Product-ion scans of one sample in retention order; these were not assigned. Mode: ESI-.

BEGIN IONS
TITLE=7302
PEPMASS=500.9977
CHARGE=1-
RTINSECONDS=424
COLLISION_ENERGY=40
78.9576 21
80.0968 17
84.0986 17
92.9938 20
112.9846 24
118.9929 18
152.9957 22
216.9668 16
218.8815 69
218.9087 93
266.9851 19
276.9881 23
290.9859 19
314.9870 30
317.0003 24
326.9855 28
354.9828 23
356.9788 36
376.9836 33
380.9853 22
400.9893 27
420.9857 21
440.9865 37
460.9948 58
468.6757 19
480.9966 57
500.9959 100
END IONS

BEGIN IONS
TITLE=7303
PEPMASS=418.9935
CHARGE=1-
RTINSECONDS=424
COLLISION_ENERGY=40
62.0698 12
100.9314 11
112.9845 20
117.9384 13
123.9183 12
183.1012 12
228.9896 15
234.9982 27
252.9873 17
256.1875 13
264.9898 19
266.9868 20
270.9233 44
283.1121 13
290.9858 25
294.9816 14
302.9865 23
309.9841 25
314.9884 25
318.9784 19
330.9823 22
338.9897 51
358.9877 57
378.9767 100
398.7433 17
398.9861 83
402.9292 28
END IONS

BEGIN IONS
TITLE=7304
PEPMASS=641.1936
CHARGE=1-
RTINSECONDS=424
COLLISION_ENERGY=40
78.9578 23
112.9293 6
112.9846 29
155.1066 8
164.9265 12
167.0104 8
177.0558 6
182.9149 6
208.2042 6
232.9154 7
251.2012 11
269.2124 100
269.2426 11
416.9731 6
437.2298 77
505.2220 23
573.6738 7
END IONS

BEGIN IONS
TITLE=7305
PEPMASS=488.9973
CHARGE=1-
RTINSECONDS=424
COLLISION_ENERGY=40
77.0886 17
78.9580 41
100.9706 15
120.9603 18
124.1684 15
148.9561 48
152.9946 17
161.0213 17
240.9884 15
253.2160 100
264.9906 19
283.0033 19
284.9322 19
290.9866 19
300.6843 17
302.9873 18
320.9995 19
340.9855 17
352.8532 22
362.9861 22
388.9908 33
408.9929 57
421.2377 44
428.9879 49
448.9889 36
468.9971 55
488.9961 88
END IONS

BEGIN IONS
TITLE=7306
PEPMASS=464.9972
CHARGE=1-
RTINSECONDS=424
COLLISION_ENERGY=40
78.9578 17
110.9839 10
140.0095 2
155.1424 1
167.0105 10
168.0142 2
185.0208 3
196.0371 3
267.1963 18
267.2326 10
268.2000 4
268.2366 2
269.2115 4
295.2639 27
296.2674 100
297.2704 10
404.9871 1
424.9963 1
444.9949 1
464.9934 2
END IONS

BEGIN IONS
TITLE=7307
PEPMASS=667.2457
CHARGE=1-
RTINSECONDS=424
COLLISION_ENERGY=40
64.0720 7
71.0783 6
78.9579 18
110.9844 8
112.9844 27
115.9199 6
167.0110 20
224.8734 9
234.0142 6
234.9971 10
279.2820 7
295.2636 100
364.9856 7
463.2829 61
474.0872 8
531.2726 32
532.6765 6
611.2584 7
END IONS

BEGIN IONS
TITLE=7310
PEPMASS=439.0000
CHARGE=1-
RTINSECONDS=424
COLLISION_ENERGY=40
59.0125 5
78.9578 11
110.9840 5
152.9945 2
155.1075 5
156.1098 4
167.0104 3
169.1588 2
171.1014 4
172.1058 2
185.0209 5
235.9218 1
241.1800 8
242.1833 2
251.2005 6
252.2043 13
252.2314 1
253.2069 2
264.9889 1
266.9865 2
269.1783 2
269.2121 38
269.2457 1
270.1277 1
270.1805 2
270.2155 100
270.2842 1
271.2183 22
302.9840 2
330.9893 1
338.9883 3
352.9838 1
358.9927 4
378.9771 5
398.9911 3
418.9906 4
END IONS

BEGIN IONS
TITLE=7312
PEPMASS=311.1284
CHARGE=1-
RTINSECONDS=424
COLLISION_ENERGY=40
107.0490 9
116.9275 1
118.9650 8
146.9601 54
147.0447 1
147.0809 3
160.9766 2
173.0598 4
174.9552 100
175.9585 2
202.9913 2
219.8357 5
222.9971 1
223.2059 7
240.9893 2
242.9423 6
250.9927 2
267.1978 4
271.0020 2
290.9823 7
293.2131 2
311.1289 24
END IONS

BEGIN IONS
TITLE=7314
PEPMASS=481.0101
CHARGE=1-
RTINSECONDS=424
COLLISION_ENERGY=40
59.0126 6
78.9580 16
140.0105 7
152.9952 4
169.1226 3
196.0367 9
212.0955 3
252.9888 5
253.2167 9
268.8963 3
272.9963 6
283.1927 7
283.2274 100
284.2301 13
312.1804 4
312.9892 3
352.9872 4
400.9884 11
420.9958 7
440.9841 14
460.9908 9
462.0159 4
END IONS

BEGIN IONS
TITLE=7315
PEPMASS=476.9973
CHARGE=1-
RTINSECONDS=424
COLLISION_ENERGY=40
84.9386 11
198.1769 15
199.2133 14
205.9604 14
219.1022 100
240.9878 19
281.2147 13
288.9919 14
302.9863 14
312.9933 19
326.9866 25
330.9820 15
348.9939 21
352.9851 14
376.9868 25
396.9876 23
416.9914 45
436.9974 51
456.9939 45
465.7720 16
476.9926 75
END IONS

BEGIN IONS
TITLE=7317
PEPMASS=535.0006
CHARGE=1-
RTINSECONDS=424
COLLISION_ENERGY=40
62.0860 4
78.9578 24
127.9296 4
140.0112 5
145.0324 4
152.9952 4
171.1009 6
196.0372 5
214.0491 4
246.0637 4
251.2014 6
269.2120 100
270.2152 23
332.0958 4
454.9836 7
466.2547 59
467.2588 25
474.9915 6
494.9926 8
515.0082 8
END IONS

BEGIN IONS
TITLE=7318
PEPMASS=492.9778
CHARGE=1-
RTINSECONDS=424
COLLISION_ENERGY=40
50.9443 4
74.9895 8
78.9578 35
131.9759 5
152.9946 39
167.1351 4
224.8571 5
224.8784 5
227.2011 50
228.2050 8
267.1976 11
267.2320 53
268.2364 11
268.9424 10
270.9226 23
278.2109 5
295.2634 7
295.6931 4
309.0009 4
314.9862 8
326.9895 6
340.9819 4
344.9403 100
344.9783 4
346.9931 7
364.9821 7
392.9833 7
402.9292 10
412.9893 9
432.9881 6
437.1855 4
452.9878 12
472.9863 9
476.9490 12
492.9752 77
END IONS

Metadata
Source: Edwardsiella tarda
Acquired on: Agilent 6470A
Treatment: control (no arginine)
Time: 5 h
Medium: M9 minimal medium
Material: Bacterial cells
Strain: ATCC 15947
Run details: sample source: Wild-type
Study: Impact of Exogenous Arginine Addition on the Bacterial Metabolome
Accession: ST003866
